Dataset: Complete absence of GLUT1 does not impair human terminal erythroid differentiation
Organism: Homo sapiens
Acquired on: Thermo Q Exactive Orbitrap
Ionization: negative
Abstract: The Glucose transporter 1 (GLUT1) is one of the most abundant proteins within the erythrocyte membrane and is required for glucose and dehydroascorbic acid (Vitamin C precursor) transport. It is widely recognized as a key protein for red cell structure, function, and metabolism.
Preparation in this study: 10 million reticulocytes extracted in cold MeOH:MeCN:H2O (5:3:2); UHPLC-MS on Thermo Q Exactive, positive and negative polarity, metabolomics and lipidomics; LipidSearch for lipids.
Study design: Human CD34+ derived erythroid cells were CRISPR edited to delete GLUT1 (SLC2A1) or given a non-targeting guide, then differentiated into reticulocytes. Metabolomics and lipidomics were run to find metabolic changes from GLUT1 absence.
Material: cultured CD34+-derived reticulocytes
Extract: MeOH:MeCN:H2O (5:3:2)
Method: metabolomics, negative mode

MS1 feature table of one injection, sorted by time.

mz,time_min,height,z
322.872,0.88,2.1e3,-
426.845,0.88,1.9e3,-
114.018,0.88,1.5e3,-
212.873,0.89,3.3e3,-
394.839,0.89,2.9e3,-
264.869,0.89,2.0e3,-
494.833,0.89,1.7e3,-
280.843,0.89,1.9e3,-
380.881,0.90,2.8e3,-
454.839,0.90,2.3e3,-
202.912,0.90,1.7e3,-
278.846,0.91,4.0e3,-
90.934,0.91,2.9e3,-
412.828,0.91,2.9e3,-
346.833,0.91,2.6e3,-
302.864,0.91,2.1e3,-
340.888,0.92,6.4e3,-
312.893,0.92,4.8e3,-
214.866,0.92,2.0e3,-
334.812,0.92,1.8e3,-
402.800,0.92,1.7e3,-
238.089,0.92,1.3e3,-
260.879,0.93,6.2e3,-
160.948,0.93,4.8e3,-
116.034,0.93,2.4e3,-
208.926,0.93,2.1e3,-
224.900,0.93,2.0e3,-
304.848,0.94,5.3e3,-
294.820,0.94,2.2e3,-
222.936,0.94,2.1e3,-
290.873,0.94,2.0e3,-
134.924,0.95,3.2e3,-
384.810,0.95,1.9e3,-
731.177,0.95,1.9e3,-
408.853,0.95,1.7e3,-
220.944,0.95,6.3e3,-
132.945,0.95,3.8e3,-
158.969,0.95,2.5e3,-
222.885,0.95,2.4e3,-
386.852,0.95,2.4e3,-
123.007,0.95,2.3e3,-
182.909,0.95,2.2e3,-
478.799,0.95,2.0e3,-
803.106,0.95,1.9e3,-
253.217,0.95,1.9e3,-
378.865,0.95,1.9e3,-
135.920,0.95,1.9e3,-
230.947,0.95,1.8e3,-
91.028,0.95,1.6e3,-
324.830,0.95,1.5e3,-
543.944,0.95,1.5e3,-
180.058,0.95,1.4e3,-
126.904,0.95,1.4e3,-
222.902,0.96,1.3e4,-
328.867,0.96,5.4e3,-
256.927,0.96,3.1e3,-
272.958,0.96,3.0e3,-
219.077,0.96,2.9e3,-
266.929,0.96,2.0e3,-
254.859,0.96,1.6e3,-
187.097,0.97,1.2e4,-
288.875,0.97,1.2e4,-
220.887,0.97,1.0e4,-
204.912,0.97,9.4e3,-
167.037,0.97,6.0e3,-
236.861,0.97,4.3e3,-
80.915,0.97,3.7e3,-
344.841,0.97,3.3e3,-
198.040,0.97,3.3e3,-
382.818,0.97,3.0e3,-
366.844,0.97,3.0e3,-
338.989,0.97,2.9e3,-
213.149,0.97,2.9e3,-
276.853,0.97,2.6e3,-
342.825,0.97,2.6e3,-
177.985,0.97,2.6e3,-
238.876,0.97,2.5e3,-
266.885,0.97,2.4e3,-
191.019,0.97,2.2e3,-
185.154,0.97,2.1e3,-
154.995,0.97,2.1e3,-
183.102,0.97,2.0e3,-
232.944,0.97,2.0e3,-
422.891,0.97,1.9e3,-
224.032,0.97,1.8e3,-
388.810,0.97,1.8e3,-
164.926,0.97,1.5e3,-
302.051,0.97,1.4e3,-
400.784,0.97,1.4e3,-
326.851,0.99,3.6e3,-
129.018,0.99,1.6e3,-
656.160,1.00,1.7e3,-
211.039,1.00,1.7e3,-
448.789,1.00,1.7e3,-
94.979,1.00,2.7e4,-
115.919,1.00,1.7e4,-
99.924,1.00,5.1e3,-
189.016,1.00,4.0e3,-
171.026,1.00,3.1e3,-
198.896,1.00,2.4e3,-
127.075,1.00,2.1e3,-
127.050,1.00,1.9e3,-
125.034,1.00,1.8e3,-
159.938,1.00,1.4e3,-
667.141,1.01,1.7e3,-
163.060,1.01,1.6e3,-
290.859,1.01,1.4e3,-
392.150,1.02,2.7e3,-
118.925,1.02,2.4e3,-
158.089,1.02,2.2e3,-
241.217,1.02,2.1e3,-
597.099,1.02,1.9e3,-
72.991,1.02,1.9e3,-
73.028,1.02,1.4e3,-
318.864,1.03,1.6e3,-
194.876,1.03,1.4e3,-
286.916,1.04,3.7e3,-
226.965,1.04,3.3e3,-
384.810,1.04,1.8e3,-
162.967,1.05,1.3e4,-
156.894,1.05,1.1e4,-
161.893,1.05,7.1e3,-
196.899,1.05,6.0e3,-
178.941,1.05,4.1e3,-
165.074,1.05,3.7e3,-
262.872,1.05,3.5e3,-
248.033,1.05,2.9e3,-
236.918,1.05,2.8e3,-
182.967,1.05,2.5e3,-
199.006,1.05,2.1e3,-
184.949,1.05,1.8e3,-
148.979,1.05,1.7e3,-
125.023,1.05,1.4e3,-
84.989,1.06,3.5e4,-
505.988,1.06,7.7e3,-
240.064,1.06,1.8e3,-
231.022,1.06,1.3e3,-
91.020,1.06,9.2e3,-
94.028,1.06,1.7e3,-
426.845,1.06,1.6e3,-
509.118,1.06,1.5e3,-
200.889,1.06,1.4e3,-
240.945,1.06,1.4e3,-
342.883,1.07,2.4e3,-
280.843,1.07,1.6e3,-
387.097,1.07,1.4e3,-
239.077,1.07,1.3e3,-
350.870,1.08,1.9e3,-
302.890,1.09,3.1e3,-
145.049,1.09,1.8e3,-
131.983,1.09,1.4e3,-
117.927,1.10,1.7e4,-
310.878,1.10,3.3e3,-
134.972,1.10,3.2e3,-
72.968,1.10,1.9e3,-
671.099,1.10,1.7e3,-
380.881,1.10,1.6e3,-
73.028,1.10,1.6e3,-
118.930,1.11,6.5e3,-
182.922,1.11,2.6e3,-
597.098,1.11,2.1e3,-
432.815,1.11,1.8e3,-
114.988,1.11,1.8e3,-
129.962,1.11,1.7e3,-
264.869,1.11,1.7e3,-
144.065,1.11,1.4e3,-
150.001,1.12,2.2e3,-
137.034,1.12,1.5e3,-
110.023,1.12,2.2e3,-
147.044,1.13,2.2e3,-
208.939,1.13,1.7e3,-
113.059,1.13,1.5e3,-
192.957,1.13,1.4e3,-
326.909,1.14,1.9e3,-
82.028,1.14,1.5e3,-
372.893,1.14,1.4e3,-
129.018,1.15,1.8e3,-
115.919,1.16,1.5e4,-
85.003,1.16,1.6e3,-
334.812,1.16,1.6e3,-
241.119,1.16,1.5e3,-
543.944,1.16,1.4e3,-
222.885,1.17,1.6e3,-
380.881,1.17,1.6e3,-
351.203,1.17,1.4e3,-
141.091,1.18,1.8e3,-
113.034,1.18,1.6e3,-
396.854,1.18,1.5e3,-
127.050,1.18,1.4e3,-
134.972,1.18,4.1e3,-
132.980,1.18,1.8e3,-
130.050,1.18,1.6e3,-
242.943,1.18,1.5e3,-
163.060,1.18,1.4e3,-
116.971,1.19,9.2e3,-
118.925,1.19,3.1e3,-
296.919,1.19,1.8e3,-
241.108,1.19,1.5e3,-
264.869,1.19,1.5e3,-
324.914,1.19,1.5e3,-
164.071,1.20,3.9e4,-
117.927,1.20,1.9e4,-
162.967,1.20,1.1e4,-
91.020,1.20,9.0e3,-
178.933,1.20,7.6e3,-
158.892,1.20,6.7e3,-
232.059,1.20,6.4e3,-
100.984,1.20,5.2e3,-
158.089,1.20,2.4e3,-
152.938,1.20,2.2e3,-
233.104,1.20,2.1e3,-
125.034,1.20,2.1e3,-
222.030,1.20,1.8e3,-
211.039,1.20,1.8e3,-
172.928,1.20,1.7e3,-
91.027,1.20,1.5e3,-
308.915,1.20,1.4e3,-
112.003,1.20,1.3e3,-
671.100,1.21,2.4e3,-
184.949,1.21,1.7e3,-
162.930,1.22,1.5e3,-
96.976,1.22,1.3e3,-
229.155,1.23,1.9e3,-
597.120,1.23,1.6e3,-
445.084,1.23,1.6e3,-
177.985,1.23,2.3e3,-
118.925,1.23,2.2e3,-
171.065,1.23,1.7e3,-
178.972,1.23,1.7e3,-
272.860,1.23,1.6e3,-
88.986,1.23,1.5e3,-
84.989,1.24,2.5e4,-
160.892,1.24,1.2e4,-
159.893,1.24,1.1e4,-
162.967,1.24,1.0e4,-
137.023,1.24,1.0e4,-
91.020,1.24,7.9e3,-
234.872,1.24,3.3e3,-
200.923,1.24,2.5e3,-
148.918,1.24,2.4e3,-
239.871,1.24,2.3e3,-
246.981,1.24,2.1e3,-
116.919,1.24,2.1e3,-
191.019,1.24,2.0e3,-
270.860,1.24,1.7e3,-
153.091,1.24,1.4e3,-
162.892,1.25,1.7e4,-
244.905,1.25,9.0e3,-
240.870,1.25,6.5e3,-
180.925,1.25,6.3e3,-
159.101,1.25,5.5e3,-
176.983,1.25,4.1e3,-
238.870,1.25,4.0e3,-
228.931,1.25,3.7e3,-
188.938,1.25,3.3e3,-
132.922,1.25,3.3e3,-
281.107,1.25,2.3e3,-
172.985,1.25,2.1e3,-
242.872,1.25,2.1e3,-
449.043,1.25,2.1e3,-
508.122,1.25,2.1e3,-
178.902,1.25,2.0e3,-
253.217,1.25,2.0e3,-
228.964,1.25,1.9e3,-
152.034,1.25,1.9e3,-
509.119,1.25,1.8e3,-
270.900,1.25,1.7e3,-
178.887,1.25,1.6e3,-
213.055,1.25,1.6e3,-
145.031,1.25,1.5e3,-
123.055,1.25,1.4e3,-
242.866,1.25,1.3e3,-
165.018,1.25,1.3e3,-
270.942,1.26,1.8e3,-
134.972,1.28,3.9e3,-
176.935,1.28,3.4e3,-
254.067,1.28,2.1e3,-
240.064,1.28,2.0e3,-
241.119,1.28,1.8e3,-
210.917,1.28,1.6e3,-
280.843,1.28,1.4e3,-
238.900,1.28,1.3e3,-
199.097,1.29,1.6e3,-
307.112,1.30,3.3e3,-
168.988,1.30,2.5e3,-
120.895,1.30,1.3e3,-
387.097,1.31,1.4e3,-
330.943,1.33,1.4e3,-
135.893,1.34,8.7e3,-
342.825,1.34,1.7e3,-
275.047,1.34,1.3e3,-
656.160,1.35,2.1e3,-
127.075,1.35,1.3e3,-
804.106,1.35,1.8e3,-
597.120,1.35,1.6e3,-
138.940,1.36,2.8e3,-
129.003,1.36,1.4e3,-
150.888,1.37,8.9e3,-
803.196,1.37,1.3e3,-
96.968,1.38,2.0e4,-
117.927,1.38,1.6e4,-
747.136,1.38,1.3e3,-
147.019,1.38,1.3e3,-
134.972,1.39,4.5e3,-
93.000,1.39,1.3e3,-
260.849,1.40,2.1e3,-
189.974,1.40,1.7e3,-
172.928,1.40,1.7e3,-
184.949,1.40,1.6e3,-
220.918,1.40,1.5e3,-
244.875,1.40,1.4e3,-
214.948,1.40,1.3e3,-
162.959,1.41,8.5e3,-
180.951,1.41,2.2e3,-
172.022,1.41,1.7e3,-
342.825,1.41,1.6e3,-
220.913,1.41,1.5e3,-
108.044,1.41,1.4e3,-
149.060,1.41,1.3e3,-
256.920,1.41,1.3e3,-
118.925,1.41,3.2e3,-
93.033,1.41,2.3e3,-
230.947,1.41,1.6e3,-
82.028,1.41,1.6e3,-
150.961,1.41,1.5e3,-
212.849,1.41,1.4e3,-
214.939,1.41,1.3e3,-
236.870,1.42,2.6e3,-
302.864,1.43,1.9e3,-
264.869,1.43,1.7e3,-
72.968,1.43,1.4e3,-
184.889,1.43,1.3e3,-
137.023,1.44,4.2e4,1
138.018,1.44,1.2e4,-
162.967,1.44,1.0e4,-
204.970,1.44,4.6e3,-
132.980,1.44,2.3e3,-
122.966,1.44,2.1e3,-
248.913,1.44,1.8e3,-
108.900,1.44,1.8e3,-
241.217,1.44,1.7e3,-
250.144,1.44,1.7e3,-
216.853,1.44,1.7e3,-
272.860,1.44,1.7e3,-
176.858,1.44,1.7e3,-
167.019,1.44,1.6e3,-
74.992,1.44,1.6e3,-
92.928,1.44,1.5e3,-
206.850,1.44,1.3e3,-
161.893,1.45,7.1e3,-
178.887,1.45,2.0e3,-
154.883,1.45,1.6e3,-
173.956,1.45,1.3e3,-
96.968,1.46,2.3e4,-
194.905,1.46,2.1e4,-
164.894,1.46,8.3e3,-
101.059,1.46,7.2e3,-
134.972,1.46,4.2e3,-
152.885,1.46,3.5e3,-
140.985,1.46,2.8e3,-
747.137,1.46,1.7e3,-
144.065,1.46,1.6e3,-
198.892,1.46,1.4e3,-
163.039,1.46,1.4e3,-
237.871,1.47,3.7e3,-
231.021,1.47,1.7e3,-
178.858,1.47,1.5e3,-
216.054,1.47,1.9e3,-
177.985,1.47,1.8e3,-
684.173,1.47,1.7e3,-
149.060,1.48,1.3e3,-
186.113,1.50,2.0e3,-
108.900,1.50,2.0e3,-
804.106,1.50,1.8e3,-
167.037,1.51,4.5e3,-
803.106,1.51,2.0e3,-
153.091,1.51,1.8e3,-
229.155,1.51,1.6e3,-
174.860,1.51,1.4e3,-
80.915,1.52,5.6e3,-
78.917,1.52,4.2e3,-
134.972,1.52,3.5e3,-
641.126,1.52,2.7e3,-
216.017,1.52,1.9e3,-
125.096,1.52,1.7e3,-
582.140,1.52,1.6e3,-
240.064,1.52,2.4e3,-
805.105,1.52,1.6e3,-
192.066,1.52,1.3e3,-
195.905,1.53,4.1e3,-
239.077,1.53,2.1e3,-
228.030,1.53,1.5e3,-
304.964,1.53,1.5e3,-
346.056,1.53,1.3e3,-
246.898,1.54,1.7e3,-
136.890,1.55,2.7e4,-
143.106,1.55,5.6e3,-
134.972,1.55,4.3e3,-
137.890,1.55,3.8e3,-
117.018,1.55,3.2e3,-
